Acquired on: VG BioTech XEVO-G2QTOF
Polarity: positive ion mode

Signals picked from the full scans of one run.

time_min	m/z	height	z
2.17	142.119	2.1e2	-
2.17	156.064	1.8e2	-
2.17	322.101	1.8e2	-
2.17	467.044	1.3e2	-
2.19	139.037	5.1e2	1
2.19	154.085	2.3e2	-
2.19	373.113	1.4e2	-
2.19	197.001	1.3e2	-
2.19	193.070	7.0e2	-
2.19	130.966	5.3e2	-
2.19	423.136	1.3e2	-
2.20	157.049	2.6e2	-
2.20	281.107	2.0e2	-
2.20	206.115	1.9e2	-
2.20	199.104	1.3e2	-
2.23	371.145	7.1e2	-
2.23	368.101	7.0e2	-
2.23	316.127	2.4e2	-
2.23	141.057	2.3e2	-
2.23	316.147	2.3e2	-
2.23	152.079	2.2e2	-
2.23	198.077	2.2e2	-
2.23	109.027	1.4e2	-
2.23	223.062	1.4e2	-
2.23	111.019	1.4e2	-
2.23	102.012	1.3e2	-
2.23	190.143	6.5e2	-
2.23	163.074	5.1e2	-
2.23	153.053	4.2e2	-
2.23	387.142	4.0e2	-
2.23	293.104	3.8e2	-
2.24	305.076	3.0e2	-
2.24	139.075	2.2e2	-
2.24	217.076	1.9e2	-
2.24	387.080	1.6e2	-
2.24	199.059	1.5e2	-
2.25	382.034	7.4e2	-
2.25	191.069	6.7e2	-
2.25	746.167	5.9e2	1
2.25	147.045	3.1e2	-
